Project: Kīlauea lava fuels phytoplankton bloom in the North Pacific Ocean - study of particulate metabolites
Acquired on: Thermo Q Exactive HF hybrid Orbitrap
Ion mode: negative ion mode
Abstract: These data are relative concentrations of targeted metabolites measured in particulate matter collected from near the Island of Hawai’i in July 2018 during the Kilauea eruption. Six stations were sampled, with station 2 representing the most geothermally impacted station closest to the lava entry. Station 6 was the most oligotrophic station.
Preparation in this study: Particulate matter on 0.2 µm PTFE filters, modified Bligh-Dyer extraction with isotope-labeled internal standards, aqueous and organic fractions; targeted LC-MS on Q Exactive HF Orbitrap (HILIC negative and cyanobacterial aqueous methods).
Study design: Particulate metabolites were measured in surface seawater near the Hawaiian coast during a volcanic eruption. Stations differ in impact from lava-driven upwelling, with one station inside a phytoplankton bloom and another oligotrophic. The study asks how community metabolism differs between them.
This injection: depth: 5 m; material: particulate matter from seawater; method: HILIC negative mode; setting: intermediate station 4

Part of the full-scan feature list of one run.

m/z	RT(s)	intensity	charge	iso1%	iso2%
157.012	40	8.7e4	-	-	-
61.017	42	1.6e5	-	-	-
366.036	42	1.1e5	-	-	-
60.869	43	2.8e5	-	-	-
132.867	43	6.6e4	-	-	-
99.925	46	1.8e5	-	-	-
211.282	46	5.9e4	-	-	-
310.903	47	8.8e4	-	-	-
117.018	48	7.4e4	-	-	-
115.075	49	2.1e5	-	-	-
233.155	49	7.2e4	-	-	-
74.993	50	2.4e5	-	-	-
206.046	50	1.0e5	-	-	-
222.970	50	8.1e4	-	-	-
60.869	51	3.0e5	-	-	-
227.766	51	1.2e5	-	-	-
426.839	51	7.4e4	-	-	-
235.954	52	1.2e5	-	-	-
268.072	52	8.8e4	-	-	-
148.112	53	7.1e4	-	-	-
82.953	54	9.2e4	-	-	-
168.049	55	2.7e5	-	-	-
281.249	55	9.4e4	-	-	-
212.018	55	6.6e4	-	-	-
60.967	56	1.2e5	-	-	-
86.024	57	7.4e4	-	-	-
377.143	58	1.6e5	-	-	-
325.185	58	1.1e5	-	-	-
61.010	58	1.0e5	-	-	-
60.979	58	9.1e4	-	-	-
238.109	58	8.2e4	-	-	-
132.867	58	6.0e4	-	-	-
227.762	59	1.1e5	-	-	-
232.925	60	2.2e5	-	-	-
174.954	60	1.4e5	-	-	-
155.946	63	1.4e5	-	-	-
292.892	63	1.3e5	-	-	-
426.839	63	6.4e4	-	-	-
60.967	64	1.2e5	-	-	-
61.004	64	1.2e5	-	-	-
61.017	64	1.1e5	-	-	-
346.872	65	6.7e4	-	-	-
411.090	66	9.7e4	-	-	-
227.757	67	1.4e5	-	-	-
311.169	68	9.2e4	-	-	-
61.027	69	2.0e5	-	-	-
61.003	69	1.7e5	-	-	-
124.990	69	9.9e4	-	-	-
227.057	69	7.6e4	-	-	-
310.902	70	1.1e5	-	-	-
79.956	70	1.0e5	-	-	-
246.057	70	8.3e4	-	-	-
473.283	71	1.5e5	-	-	-
98.024	71	9.5e4	-	-	-
115.039	71	9.4e4	-	-	-
355.098	71	9.0e4	-	-	-
214.080	72	3.3e5	-	-	-
60.869	72	3.2e5	-	-	-
233.155	72	8.7e4	-	-	-
268.072	75	8.7e4	-	-	-
338.910	75	5.7e4	-	-	-
156.943	75	8.1e4	-	-	-
61.011	77	1.0e5	-	-	-
148.112	77	9.6e4	-	-	-
212.938	77	6.9e4	-	-	-
328.017	77	6.3e4	-	-	-
61.009	78	1.2e5	-	-	-
134.960	78	1.2e5	-	-	-
107.035	78	2.5e5	-	-	-
61.005	78	1.0e5	-	-	-
283.629	78	9.0e4	-	-	-
227.754	80	1.4e5	-	-	-
346.872	80	7.5e4	-	-	-
117.018	80	6.8e4	-	-	-
109.040	81	1.8e5	-	-	-
211.282	81	9.6e4	-	-	-
196.903	82	7.8e4	-	-	-
246.058	82	7.7e4	-	-	-
355.099	82	6.9e4	-	-	-
281.249	82	6.7e4	-	-	-
280.265	83	1.1e5	-	-	-
239.113	84	6.3e4	-	-	-
325.185	85	9.6e4	-	-	-
386.182	85	7.2e4	-	-	-
268.072	86	8.0e4	-	-	-
115.039	86	7.8e4	-	-	-
235.121	87	1.2e5	-	-	-
117.091	87	9.3e4	-	-	-
129.055	87	6.0e4	-	-	-
192.046	88	2.7e5	-	-	-
60.869	89	3.2e5	-	-	-
311.169	89	1.8e5	-	-	-
279.128	90	2.3e5	-	-	-
137.027	90	7.9e4	-	-	-
338.910	91	7.9e4	-	-	-
311.133	91	7.8e4	-	-	-
276.995	92	2.7e5	-	-	-
251.096	92	2.1e5	-	-	-
168.989	93	3.6e5	-	-	-
304.159	93	2.3e5	-	-	-
363.019	93	1.9e5	-	-	-
194.061	93	1.8e5	-	-	-
165.040	93	9.0e4	-	-	-
283.101	93	6.0e4	-	-	-
239.129	94	2.7e5	-	-	-
371.078	94	2.2e5	-	-	-
292.159	94	1.8e5	-	-	-
195.139	94	1.7e5	-	-	-
300.128	94	1.6e5	-	-	-
61.017	94	1.2e5	-	-	-
305.082	94	8.0e4	-	-	-
227.201	95	2.4e5	-	-	-
247.170	95	2.2e5	-	-	-
236.096	95	2.1e5	-	-	-
279.160	95	1.9e5	-	-	-
400.853	95	1.4e5	-	-	-
307.156	95	1.1e5	-	-	-
267.197	96	3.2e5	-	-	-
60.957	96	2.2e5	-	-	-
338.239	96	1.4e5	-	-	-
132.867	96	9.8e4	-	-	-
241.144	96	7.7e4	-	-	-
221.154	97	3.0e5	-	-	-
229.144	97	3.0e5	-	-	-
241.181	97	2.5e5	-	-	-
273.150	97	1.4e5	-	-	-
297.147	97	1.1e5	-	-	-
220.147	97	1.0e5	-	-	-
205.050	97	1.0e5	-	-	-
197.118	97	7.9e4	-	-	-
241.055	97	7.3e4	-	-	-
61.027	98	2.3e5	-	-	-
331.192	98	2.0e5	-	-	-
347.187	98	1.8e5	-	-	-
249.150	98	1.6e5	-	-	-
281.176	98	1.5e5	-	-	-
305.176	98	1.5e5	-	-	-
337.239	98	1.4e5	-	-	-
227.747	98	1.3e5	-	-	-
197.154	98	1.2e5	-	-	-
224.165	98	1.1e5	-	-	-
375.218	98	8.7e4	-	-	-
269.213	98	1.1e5	-	-	-
363.182	98	9.4e4	-	-	-
311.223	98	8.4e4	-	-	-
255.160	98	6.5e4	-	-	-
247.134	99	3.5e5	-	-	-
163.061	99	1.5e5	-	-	-
307.192	99	1.3e5	-	-	-
223.170	99	1.1e5	-	-	-
233.154	99	9.3e4	-	-	-
325.166	99	8.0e4	-	-	-
213.149	100	1.5e5	-	-	-
193.014	100	1.1e5	-	-	-
391.213	100	8.9e4	-	-	-
212.872	100	5.9e4	-	-	-
60.869	101	3.1e5	-	-	-
187.133	101	2.7e5	-	-	-
349.203	101	2.2e5	-	-	-
285.208	101	2.0e5	-	-	-
233.118	101	1.3e5	-	-	-
195.051	101	1.2e5	-	-	-
60.974	101	1.1e5	-	-	-
61.010	101	1.1e5	-	-	-
211.134	101	1.1e5	-	-	-
169.123	101	1.0e5	-	-	-
281.249	101	9.7e4	-	-	-
210.150	101	9.3e4	-	-	-
325.202	101	8.5e4	-	-	-
547.223	101	7.0e4	-	-	-
283.192	102	2.2e5	-	-	-
243.197	103	1.6e5	-	-	-
323.187	103	9.7e4	-	-	-
87.008	103	9.5e4	-	-	-
327.182	103	7.4e4	-	-	-
311.170	103	6.1e4	-	-	-
309.208	104	1.6e5	-	-	-
169.086	104	1.3e5	-	-	-
365.197	104	1.3e5	-	-	-
327.218	104	9.8e4	-	-	-
354.234	104	6.1e4	-	-	-
194.043	105	2.8e5	-	-	-
387.062	105	1.1e5	-	-	-
196.903	105	9.3e4	-	-	-
239.129	105	8.5e4	-	-	-
339.182	105	6.8e4	-	-	-
183.139	105	6.2e4	-	-	-
199.134	106	2.6e5	-	-	-
165.040	106	1.6e5	-	-	-
246.058	106	6.1e4	-	-	-
221.082	107	9.2e4	-	-	-
89.042	108	3.6e5	-	-	-
329.234	108	3.0e5	-	-	-
351.218	108	1.3e5	-	-	-
229.181	108	1.3e5	-	-	-
84.008	108	1.2e5	-	-	-
125.899	108	1.2e5	-	-	-
206.046	108	1.0e5	-	-	-
60.978	108	9.7e4	-	-	-
72.992	108	9.0e4	-	-	-
379.177	108	8.3e4	-	-	-
155.107	108	5.7e4	-	-	-
117.018	108	4.9e4	-	-	-
279.124	109	1.3e5	-	-	-
348.870	109	8.7e4	-	-	-
283.155	110	2.7e5	-	-	-
207.102	110	2.1e5	-	-	-
227.747	110	1.3e5	-	-	-
305.082	110	1.3e5	-	-	-
78.918	111	2.9e5	-	-	-
139.112	111	1.4e5	-	-	-
170.118	111	1.2e5	-	-	-
197.118	111	1.1e5	-	-	-
179.034	111	8.4e4	-	-	-
315.145	111	8.1e4	-	-	-
227.129	111	7.4e4	-	-	-
60.869	112	2.9e5	-	-	-
159.102	112	2.7e5	-	-	-
215.165	112	2.3e5	-	-	-
213.022	112	1.4e5	-	-	-
254.936	112	1.2e5	-	-	-
109.040	112	7.0e4	-	-	-
61.017	113	2.0e5	-	-	-
394.946	113	1.3e5	-	-	-
473.283	113	1.2e5	-	-	-
426.839	114	7.4e4	-	-	-
124.990	114	7.4e4	-	-	-
86.024	114	6.3e4	-	-	-
155.373	114	5.0e4	-	-	-
61.036	115	1.5e5	-	-	-
141.091	115	9.9e4	-	-	-
212.873	115	8.5e4	-	-	-
225.113	115	7.2e4	-	-	-
163.076	116	2.9e5	-	-	-
185.118	116	1.2e5	-	-	-
151.039	116	9.8e4	-	-	-
268.072	116	9.0e4	-	-	-
111.044	116	7.7e4	-	-	-
211.282	116	7.5e4	-	-	-
214.080	117	3.2e5	-	-	-
103.039	117	2.2e5	-	-	-
392.847	117	1.1e5	-	-	-
156.943	117	9.3e4	-	-	-
399.203	117	8.8e4	-	-	-
160.911	118	3.6e5	-	-	-
158.911	118	3.5e5	-	-	-
176.843	118	2.6e5	-	-	-
168.102	118	1.6e5	-	-	-
180.840	118	1.5e5	-	-	-
60.967	118	1.3e5	-	-	-
224.790	118	1.1e5	-	-	-
117.055	118	7.1e4	-	-	-
137.027	118	6.9e4	-	-	-
178.843	119	2.0e5	-	-	-
60.967	119	1.3e5	-	-	-
165.019	119	1.3e5	-	-	-
187.097	119	1.1e5	-	-	-
201.149	120	3.6e5	-	-	-
325.185	120	8.5e4	-	-	-
185.027	121	3.4e5	-	-	-
61.010	121	1.1e5	-	-	-
237.114	121	1.1e5	-	-	-
243.172	121	9.0e4	-	-	-
64.000	121	8.4e4	-	-	-
115.039	121	8.1e4	-	-	-
281.249	121	6.8e4	-	-	-
213.964	122	2.0e5	-	-	-
184.097	122	1.5e5	-	-	-
135.044	122	1.1e5	-	-	-
303.182	122	1.1e5	-	-	-
148.112	122	8.1e4	-	-	-
210.932	122	7.9e4	-	-	-
149.076	123	1.1e5	-	-	-
145.086	123	2.9e5	-	-	-
107.035	123	8.5e4	-	-	-
277.145	123	6.7e4	-	-	-
152.035	124	1.3e5	-	-	-
118.926	124	9.6e4	-	-	-
72.992	124	7.2e4	-	-	-
117.091	125	8.3e4	-	-	-
315.145	125	7.7e4	-	-	-
226.109	125	5.3e4	-	-	-
60.869	126	3.4e5	-	-	-
60.974	126	1.2e5	-	-	-
179.035	126	8.3e4	-	-	-
311.169	128	1.1e5	-	-	-
157.012	128	6.5e4	-	-	-
338.910	128	6.4e4	-	-	-
89.023	129	7.2e4	-	-	-
137.024	130	2.8e5	-	-	-
187.133	130	2.7e5	-	-	-
154.086	130	2.7e5	-	-	-
229.155	130	1.0e5	-	-	-
138.019	131	3.2e5	-	-	-
129.055	131	2.0e5	-	-	-
411.090	131	1.2e5	-	-	-
149.060	131	9.2e4	-	-	-
107.049	132	1.2e5	-	-	-
428.837	132	9.6e4	-	-	-
137.027	132	9.2e4	-	-	-
60.869	133	2.9e5	-	-	-
61.027	133	1.9e5	-	-	-
82.953	133	1.2e5	-	-	-
426.839	133	1.1e5	-	-	-
196.903	133	6.4e4	-	-	-
243.124	134	7.9e4	-	-	-
211.282	134	6.3e4	-	-	-
75.989	135	3.2e5	-	-	-
76.986	135	2.7e5	-	-	-
165.040	135	2.0e5	-	-	-
255.160	135	1.4e5	-	-	-
169.086	135	1.0e5	-	-	-
163.076	136	3.3e5	-	-	-
127.050	136	2.1e5	-	-	-
199.097	136	2.0e5	-	-	-
318.102	136	1.9e5	-	-	-
181.991	136	1.8e5	-	-	-
170.082	136	1.1e5	-	-	-
250.145	136	8.8e4	-	-	-
227.093	136	8.3e4	-	-	-
171.066	136	7.9e4	-	-	-
620.994	137	3.1e5	-	-	-
299.150	137	2.3e5	-	-	-
622.990	137	1.9e5	-	-	-
187.097	137	1.7e5	-	-	-
183.102	137	1.5e5	-	-	-
155.071	137	1.3e5	-	-	-
211.097	137	9.4e4	-	-	-
127.039	137	8.6e4	-	-	-
137.060	137	7.6e4	-	-	-
215.092	137	7.3e4	-	-	-
397.187	137	7.2e4	-	-	-
181.087	137	7.1e4	-	-	-
241.108	137	6.5e4	-	-	-
459.120	138	2.6e5	-	-	-
151.039	138	1.9e5	-	-	-
143.070	138	1.9e5	-	-	-
345.051	138	1.9e5	-	-	-
185.081	138	1.7e5	-	-	-
247.119	138	1.7e5	-	-	-
447.109	138	1.7e5	-	-	-
201.113	138	1.6e5	-	-	-
139.006	138	1.6e5	-	-	-
107.035	138	1.5e5	-	-	-
140.071	138	1.4e5	-	-	-
115.039	138	1.2e5	-	-	-
125.060	138	9.7e4	-	-	-
185.118	138	8.6e4	-	-	-
343.213	138	7.8e4	-	-	-
98.024	138	7.4e4	-	-	-
99.044	138	6.8e4	-	-	-
257.176	139	2.5e5	-	-	-
128.083	139	1.3e5	-	-	-
197.082	139	1.1e5	-	-	-
239.107	139	5.2e4	-	-	-
60.869	139	3.2e5	-	-	-
159.102	139	1.5e5	-	-	-
226.109	139	1.0e5	-	-	-
60.978	139	8.6e4	-	-	-
156.996	139	7.1e4	-	-	-
90.970	141	2.1e5	-	-	-
240.871	141	1.1e5	-	-	-
239.113	141	7.2e4	-	-	-
85.028	143	2.7e5	-	-	-
134.960	143	1.4e5	-	-	-
210.931	143	1.1e5	-	-	-
313.931	143	8.1e4	-	-	-
102.055	145	1.3e5	-	-	-
60.974	145	1.1e5	-	-	-
64.000	145	8.3e4	-	-	-
212.872	145	5.2e4	-	-	-
61.003	147	2.0e5	-	-	-
109.040	148	1.3e5	-	-	-
235.954	148	1.2e5	-	-	-
72.992	148	9.7e4	-	-	-
208.061	149	8.7e4	-	-	-
394.943	149	8.0e4	-	-	-
211.282	149	6.7e4	-	-	-
129.055	149	6.1e4	-	-	-
206.163	149	5.2e4	-	-	-
61.036	150	1.7e5	-	-	-
156.943	150	1.0e5	-	-	-
89.023	150	1.0e5	-	-	-
112.998	150	8.2e4	-	-	-
117.018	150	7.8e4	-	-	-
132.867	150	7.3e4	-	-	-
117.055	150	6.4e4	-	-	-
268.071	152	1.4e5	-	-	-
61.008	152	1.2e5	-	-	-
240.088	152	1.2e5	-	-	-
325.185	152	8.6e4	-	-	-
246.058	153	5.3e4	-	-	-
227.743	154	1.1e5	-	-	-
76.990	154	7.7e4	-	-	-
134.894	154	7.0e4	-	-	-
118.926	154	8.2e4	-	-	-
311.169	154	6.5e4	-	-	-
258.099	155	1.8e5	-	-	-
256.086	155	1.2e5	-	-	-
196.903	155	7.1e4	-	-	-
